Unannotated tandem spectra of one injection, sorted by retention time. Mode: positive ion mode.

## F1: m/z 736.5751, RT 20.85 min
184.070,1000 | 185.098,285 | 186.057,105

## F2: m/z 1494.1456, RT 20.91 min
734.636,950 | 748.639,122 | 760.658,1000 | 761.511,22 | 774.765,137 | 917.612,62 | 943.782,60 | 1435.158,44

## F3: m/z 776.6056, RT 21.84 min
184.079,1000 | 185.071,187 | 186.068,57 | 385.318,96 | 392.335,234 | 651.667,32 | 652.721,34 | 758.636,35

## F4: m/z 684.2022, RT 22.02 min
147.066,52 | 149.045,342 | 167.056,55 | 207.033,61 | 209.012,25 | 221.085,469 | 223.064,73 | 225.043,365 | 239.096,171 | 267.000,67 | 281.052,163 | 285.010,277 | 295.104,22 | 299.062,162 | 324.987,33 | 341.019,1000 | 342.997,27 | 355.071,644 | 359.029,973 | 400.986,170 | 415.038,32 | 418.996,59 | 429.090,284 | 475.005,68

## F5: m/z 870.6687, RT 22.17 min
241.141,20 | 423.496,24 | 506.554,62 | 528.475,95 | 549.525,24 | 604.518,28 | 683.978,37 | 685.755,799 | 783.948,21 | 811.802,90 | 812.800,1000 | 822.081,33 | 851.932,83 | 852.885,55

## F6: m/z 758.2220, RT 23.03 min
147.066,99 | 149.045,766 | 167.056,125 | 184.074,476 | 207.033,55 | 209.012,29 | 221.085,539 | 223.064,45 | 225.043,374 | 239.095,187 | 266.999,56 | 281.052,1000 | 285.010,183 | 295.103,24 | 299.062,931 | 324.988,36 | 326.966,112 | 341.018,718 | 344.977,256 | 355.070,462 | 359.029,665 | 400.985,47 | 415.037,552 | 418.997,20 | 429.089,132 | 460.952,31 | 475.004,57

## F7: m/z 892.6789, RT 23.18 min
184.016,1000 | 628.578,34 | 707.717,57 | 805.734,44 | 833.800,21 | 834.846,42 | 874.685,20

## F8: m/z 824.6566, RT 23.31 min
184.039,600 | 641.756,22 | 683.049,64 | 683.720,1000 | 684.637,40 | 764.681,162 | 765.770,134

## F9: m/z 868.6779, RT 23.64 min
184.051,1000 | 184.844,32 | 604.655,22 | 683.751,35 | 808.749,23 | 809.885,30 | 810.801,138

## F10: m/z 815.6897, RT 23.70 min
184.032,1000 | 185.014,194 | 186.022,56 | 630.725,77 | 796.761,131 | 797.796,156 | 815.680,53

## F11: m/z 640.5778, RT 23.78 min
311.336,31 | 312.258,30 | 313.316,79 | 314.279,107 | 315.303,65 | 339.312,343 | 340.350,729 | 341.302,557 | 365.290,31 | 366.318,52 | 367.354,79 | 368.309,51 | 369.434,45 | 604.746,41 | 605.646,1000 | 622.017,26 | 622.857,115 | 623.633,876 | 624.522,25

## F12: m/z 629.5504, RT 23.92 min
247.230,100 | 262.273,654 | 263.258,319 | 264.299,100 | 265.264,284 | 273.274,231 | 280.227,71 | 291.258,236 | 319.308,72 | 339.340,455 | 341.363,327 | 347.357,372 | 363.439,82 | 365.340,168 | 367.348,198 | 377.308,187 | 393.379,181 | 395.274,197 | 411.352,87 | 468.498,95 | 531.522,70 | 537.586,260 | 555.583,578 | 573.604,590 | 598.736,87 | 599.723,143 | 610.665,692 | 611.673,1000

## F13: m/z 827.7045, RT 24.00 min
184.014,1000 | 184.990,29 | 685.720,50 | 686.713,292 | 767.715,24 | 768.668,31 | 809.764,146

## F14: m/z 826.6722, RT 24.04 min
184.031,566 | 641.631,20 | 684.856,28 | 685.730,1000 | 686.660,22 | 765.786,23 | 766.721,138 | 767.704,60

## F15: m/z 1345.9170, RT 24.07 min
522.832,326 | 551.664,198 | 797.451,535 | 799.544,1000 | 805.445,602 | 823.516,335 | 824.700,926 | 849.722,454

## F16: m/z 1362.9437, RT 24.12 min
518.433,160 | 607.531,233 | 752.355,118 | 798.422,317 | 868.461,612 | 894.803,138 | 997.876,347 | 1013.906,55 | 1014.850,509 | 1090.202,204 | 1110.716,158 | 1237.226,126 | 1246.976,174 | 1316.050,145 | 1345.251,1000

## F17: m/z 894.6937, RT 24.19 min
184.019,1000 | 528.443,27 | 606.513,59 | 709.828,60 | 835.836,29 | 836.884,39

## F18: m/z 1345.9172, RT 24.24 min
559.352,627 | 797.305,525 | 824.005,819 | 824.622,103 | 931.137,212 | 1286.654,951 | 1304.531,150 | 1305.975,336 | 1328.196,856 | 1329.279,1000

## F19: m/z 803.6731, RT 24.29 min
184.028,1000 | 185.005,124 | 186.006,23 | 413.412,29 | 618.750,24 | 785.697,70

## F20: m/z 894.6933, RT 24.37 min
184.039,334 | 709.744,80 | 710.731,188 | 711.721,199 | 833.788,114 | 834.732,954 | 835.727,1000 | 836.779,37

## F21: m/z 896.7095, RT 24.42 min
184.001,1000 | 184.846,39 | 504.512,35 | 614.634,25 | 632.596,59 | 711.684,220 | 835.882,36 | 836.780,123 | 837.751,75 | 838.781,154

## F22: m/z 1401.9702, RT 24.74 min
809.575,593 | 822.738,631 | 825.524,998 | 852.606,326 | 869.641,200 | 1131.760,199 | 1202.188,596 | 1336.867,1000 | 1364.784,232 | 1371.989,306 | 1386.040,126

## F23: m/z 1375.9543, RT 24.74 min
540.151,625 | 541.213,250 | 611.593,556 | 783.588,1000 | 809.712,372 | 855.764,405 | 895.571,231 | 1327.495,919 | 1337.724,272 | 1343.623,581 | 1347.116,418 | 1357.489,894 | 1358.249,741 | 1359.293,694 | 1360.272,380

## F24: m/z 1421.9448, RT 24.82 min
95.085,64 | 109.101,37 | 121.101,34 | 135.117,34 | 137.132,33 | 176.992,38 | 178.092,21 | 195.003,31 | 196.253,20 | 237.221,65 | 256.959,112 | 265.250,28 | 274.969,1000 | 355.948,21 | 451.742,21 | 547.475,148 | 573.489,308 | 575.504,361 | 585.209,23 | 601.519,140 | 620.664,21 | 697.506,22 | 869.924,21 | 970.586,23 | 1234.995,26

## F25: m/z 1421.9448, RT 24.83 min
547.528,143 | 573.558,349 | 575.581,397 | 601.578,165 | 819.483,32 | 821.507,388 | 823.635,35 | 829.538,41 | 831.630,39 | 846.664,46 | 847.560,1000 | 849.512,965 | 850.356,32 | 851.543,20 | 857.700,26 | 873.561,36 | 875.535,469

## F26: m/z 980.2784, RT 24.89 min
252.919,88 | 265.106,94 | 281.141,504 | 299.200,261 | 341.047,48 | 355.246,213 | 359.128,192 | 415.201,70 | 429.148,636 | 430.266,43 | 503.081,1000 | 504.277,92 | 567.834,45 | 631.495,47 | 648.700,42 | 650.368,40 | 725.417,61 | 846.842,42 | 848.052,112 | 848.962,77 | 861.754,80 | 905.872,80 | 920.792,77 | 922.487,120 | 943.060,46 | 952.977,82 | 962.655,182 | 963.273,185

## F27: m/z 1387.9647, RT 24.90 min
550.842,287 | 564.655,272 | 565.753,277 | 715.493,593 | 752.734,424 | 759.561,284 | 811.711,845 | 813.990,361 | 815.374,395 | 821.339,412 | 826.743,373 | 840.691,353 | 841.755,443 | 849.666,517 | 864.648,235 | 866.299,338 | 867.690,1000 | 1133.770,197 | 1185.005,288 | 1191.995,216 | 1325.363,191 | 1330.274,196 | 1339.989,278 | 1342.338,581 | 1346.324,251 | 1358.299,392 | 1370.193,931 | 1371.142,253

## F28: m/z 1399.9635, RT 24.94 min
521.465,55 | 548.579,79 | 549.710,152 | 550.529,189 | 551.702,156 | 575.665,155 | 576.712,265 | 577.638,113 | 578.668,132 | 579.638,92 | 796.642,120 | 797.689,63 | 805.898,54 | 821.624,148 | 822.552,195 | 823.586,570 | 824.636,781 | 825.695,443 | 831.660,50 | 849.716,376 | 850.565,1000 | 851.634,704 | 852.728,232 | 853.655,57 | 878.694,79 | 879.778,60 | 1357.312,58 | 1382.103,92

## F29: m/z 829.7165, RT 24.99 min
184.040,1000 | 687.836,44 | 688.738,280 | 811.821,204

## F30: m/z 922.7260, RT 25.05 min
345.112,144 | 472.507,76 | 522.594,65 | 528.543,278 | 546.634,42 | 554.524,51 | 616.577,80 | 629.239,69 | 634.691,1000 | 639.576,144 | 642.710,58 | 670.605,91 | 694.378,45 | 739.920,246 | 863.657,273 | 874.781,96 | 886.964,49 | 904.327,22 | 905.009,42 | 906.068,107

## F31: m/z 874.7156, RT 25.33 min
184.010,1000 | 185.024,296 | 186.075,80 | 575.684,31 | 577.687,25 | 601.738,22 | 610.618,23 | 689.700,48 | 839.378,32 | 856.686,25 | 857.680,35

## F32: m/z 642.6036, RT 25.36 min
311.337,23 | 312.330,146 | 313.346,328 | 341.327,942 | 342.134,52 | 356.439,30 | 369.408,246 | 370.389,21 | 382.361,28 | 396.222,21 | 409.414,32 | 513.462,23 | 558.742,24 | 607.634,1000 | 608.662,21 | 624.210,63 | 625.484,467 | 642.598,696

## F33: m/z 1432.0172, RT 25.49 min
547.532,182 | 574.705,218 | 578.574,281 | 580.232,363 | 580.970,251 | 583.487,359 | 606.550,527 | 811.717,313 | 837.732,747 | 839.711,578 | 850.735,302 | 851.633,1000 | 854.880,441 | 855.643,402 | 857.790,733 | 1013.543,577 | 1177.974,294 | 1286.909,223 | 1314.011,440 | 1371.913,371 | 1394.228,361 | 1395.788,258 | 1414.326,641

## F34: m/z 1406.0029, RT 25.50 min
549.575,1000 | 555.420,53 | 589.604,186 | 736.611,207 | 801.686,135 | 826.645,123 | 831.688,488 | 833.501,158 | 839.474,478 | 857.626,596 | 872.512,309 | 1348.052,245 | 1360.234,391 | 1388.038,202

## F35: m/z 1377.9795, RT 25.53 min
523.631,117 | 615.410,173 | 717.893,126 | 753.372,84 | 798.718,112 | 799.625,61 | 853.667,114 | 857.875,47 | 1084.813,203 | 1136.136,152 | 1165.058,336 | 1228.178,135 | 1246.537,172 | 1288.141,53 | 1314.142,107 | 1328.069,303 | 1334.152,196 | 1347.396,138 | 1358.314,271 | 1360.212,1000

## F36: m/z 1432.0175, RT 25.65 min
563.818,232 | 575.529,414 | 577.793,417 | 580.889,117 | 589.617,312 | 841.806,143 | 850.566,243 | 851.627,206 | 853.734,200 | 855.881,924 | 857.674,484 | 871.294,169 | 881.633,200 | 883.668,535 | 885.701,1000 | 1149.981,301 | 1153.811,135 | 1175.689,117 | 1179.146,784 | 1204.145,123 | 1300.479,192 | 1342.222,442 | 1371.214,383 | 1372.335,322 | 1374.046,413 | 1376.782,219 | 1395.986,129 | 1400.261,209

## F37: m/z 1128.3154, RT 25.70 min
266.946,69 | 280.959,135 | 285.017,124 | 299.144,59 | 341.091,209 | 342.043,141 | 343.088,50 | 355.086,419 | 356.116,245 | 360.013,44 | 369.163,50 | 370.105,68 | 429.255,598 | 430.184,514 | 503.295,233 | 504.171,58 | 625.642,76 | 652.277,43 | 877.443,129 | 1077.137,54 | 1080.193,65 | 1093.336,54 | 1094.804,47 | 1096.389,48 | 1098.548,49 | 1111.014,699 | 1111.976,1000 | 1112.666,205

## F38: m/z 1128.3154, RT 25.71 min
267.135,66 | 268.985,61 | 281.127,155 | 284.974,37 | 295.246,45 | 299.152,63 | 327.127,35 | 341.049,210 | 341.837,33 | 344.802,29 | 355.101,637 | 359.052,66 | 369.300,41 | 373.177,39 | 415.122,49 | 429.205,812 | 503.150,306 | 577.394,59 | 651.039,53 | 702.777,32 | 1067.780,26 | 1076.015,24 | 1082.094,28 | 1086.936,27 | 1099.196,28 | 1110.098,78 | 1111.105,1000 | 1120.852,28

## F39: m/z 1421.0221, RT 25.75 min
548.473,204 | 576.531,201 | 577.700,543 | 799.540,236 | 826.642,971 | 827.513,251 | 828.585,797 | 843.647,646 | 844.565,446 | 845.609,928 | 846.504,416 | 847.682,252 | 848.508,434 | 852.677,266 | 854.649,651 | 855.678,359 | 856.515,532 | 871.704,295 | 872.614,1000 | 873.480,528 | 874.316,245 | 874.947,238 | 881.747,170 | 1023.768,225 | 1101.221,174 | 1300.361,336 | 1319.154,284 | 1403.214,949

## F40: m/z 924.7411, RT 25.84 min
210.226,25 | 321.394,38 | 322.359,45 | 528.516,87 | 546.507,50 | 579.795,31 | 586.670,27 | 603.790,24 | 605.135,38 | 618.762,38 | 624.562,31 | 626.745,66 | 636.638,168 | 640.691,70 | 641.626,193 | 642.712,286 | 644.510,67 | 668.708,55 | 740.930,73 | 741.953,201 | 798.726,23 | 853.805,25 | 864.836,65 | 865.821,1000 | 894.799,51 | 895.519,27 | 906.980,110 | 907.719,33

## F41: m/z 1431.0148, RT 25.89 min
547.621,45 | 577.655,143 | 578.679,439 | 579.755,536 | 580.757,177 | 581.716,54 | 810.884,43 | 835.675,51 | 837.499,150 | 851.739,155 | 852.780,725 | 853.739,713 | 854.699,1000 | 855.687,448 | 857.643,72 | 871.580,49 | 881.783,38 | 883.758,85 | 888.966,60 | 1179.781,110 | 1193.837,88 | 1198.046,42 | 1300.423,79 | 1343.215,51 | 1370.265,37 | 1372.181,56 | 1386.133,43 | 1413.738,169

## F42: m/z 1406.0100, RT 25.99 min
769.713,137 | 777.702,287 | 779.453,93 | 797.473,121 | 831.373,144 | 855.523,464 | 1077.227,1000 | 1344.987,705 | 1361.218,346 | 1369.579,199 | 1371.423,975 | 1376.811,327 | 1388.417,218 | 1389.027,891

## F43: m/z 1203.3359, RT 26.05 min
267.334,263 | 281.099,714 | 283.112,268 | 325.062,138 | 326.032,124 | 328.044,131 | 341.097,235 | 342.356,218 | 343.189,314 | 355.204,739 | 356.186,148 | 357.205,127 | 359.168,103 | 427.970,140 | 429.160,1000 | 430.075,485 | 431.218,825 | 503.342,382 | 504.252,278 | 869.962,136 | 870.931,129 | 911.498,118 | 1102.871,114 | 1113.130,102 | 1160.495,99 | 1171.325,277 | 1186.197,476 | 1187.189,386

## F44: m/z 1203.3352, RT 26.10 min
266.971,65 | 281.001,125 | 281.874,88 | 286.273,96 | 299.160,70 | 323.197,71 | 324.921,120 | 341.236,273 | 342.144,320 | 355.113,672 | 356.085,166 | 358.911,85 | 429.151,773 | 430.201,340 | 445.255,82 | 502.226,74 | 503.149,198 | 504.287,320 | 652.271,83 | 823.495,65 | 947.636,136 | 1112.978,190 | 1145.840,107 | 1148.864,74 | 1149.780,83 | 1167.049,75 | 1185.117,681 | 1186.152,1000

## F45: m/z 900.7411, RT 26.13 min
184.020,1000 | 504.521,42 | 589.638,30 | 599.381,21 | 600.372,27 | 601.552,25 | 603.701,31 | 604.642,24 | 615.626,58 | 616.618,40 | 617.598,82 | 618.610,85 | 627.679,23 | 636.616,89 | 643.724,59 | 644.646,38 | 715.808,66 | 828.841,21 | 840.731,39 | 858.727,25 | 865.975,34 | 882.719,32 | 883.799,58

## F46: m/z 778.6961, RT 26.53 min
479.520,141 | 481.511,112 | 493.530,219 | 505.555,31 | 507.518,1000 | 508.189,65 | 509.520,43 | 519.541,206 | 521.552,101 | 533.559,169 | 535.557,408 | 547.554,269 | 549.575,21 | 561.574,136 | 563.630,24 | 575.627,52 | 743.656,154 | 761.646,231

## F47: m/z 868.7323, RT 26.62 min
311.321,40 | 312.268,25 | 519.559,67 | 521.570,129 | 522.564,320 | 523.566,241 | 545.535,73 | 547.592,55 | 569.539,27 | 571.573,277 | 573.607,187 | 575.717,31 | 595.542,27 | 596.603,58 | 597.589,239 | 598.537,23 | 599.616,191 | 601.617,30 | 622.630,31 | 623.605,38 | 625.689,78 | 810.914,35 | 833.834,84 | 851.806,1000

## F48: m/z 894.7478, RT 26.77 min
311.295,78 | 312.252,44 | 313.293,38 | 519.624,53 | 521.608,22 | 545.532,67 | 547.579,325 | 548.583,293 | 549.580,293 | 571.570,38 | 573.577,184 | 575.604,40 | 595.586,82 | 597.583,176 | 599.605,117 | 601.669,21 | 621.615,39 | 622.600,102 | 623.605,410 | 624.560,26 | 625.620,79 | 651.645,83 | 836.810,41 | 859.879,82 | 877.229,76 | 877.860,1000 | 878.668,40

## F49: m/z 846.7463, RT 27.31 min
521.603,66 | 522.591,131 | 523.584,62 | 524.617,24 | 545.628,21 | 546.758,64 | 547.613,585 | 548.584,112 | 549.598,154 | 550.599,183 | 551.595,82 | 572.629,42 | 573.677,113 | 574.658,196 | 575.615,1000 | 576.596,241 | 577.599,140 | 578.605,20 | 600.600,20 | 601.623,25 | 602.645,25 | 603.626,51 | 810.813,34 | 811.902,41 | 828.833,140 | 829.824,276

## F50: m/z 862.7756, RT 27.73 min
548.616,53 | 549.590,93 | 550.699,94 | 551.616,81 | 561.576,203 | 562.601,640 | 563.610,803 | 564.622,412 | 565.607,486 | 574.588,78 | 575.622,288 | 576.602,743 | 577.611,818 | 578.533,55 | 587.604,49 | 588.610,165 | 589.644,415 | 590.649,772 | 591.614,1000 | 592.585,74 | 602.758,101 | 603.687,201 | 604.714,89 | 605.714,120 | 617.607,62 | 827.873,141 | 845.820,938 | 846.559,51

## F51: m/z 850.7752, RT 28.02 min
547.574,21 | 548.545,43 | 549.586,302 | 550.579,582 | 551.556,378 | 552.575,174 | 553.610,78 | 575.622,208 | 576.616,528 | 577.603,630 | 578.597,1000 | 579.589,509 | 604.665,53 | 605.617,36 | 832.834,107 | 833.855,114

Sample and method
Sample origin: Homo sapiens
Mass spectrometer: LTQ Orbitrap Velos
Run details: dose: 30 uM; strain: Huh7 cell line; method: positive ion mode lipidomics, LC-MS/MS; time: 72 h; material: cultured cells (lipid extract)
Data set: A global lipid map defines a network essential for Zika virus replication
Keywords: lipidomics, Zika virus
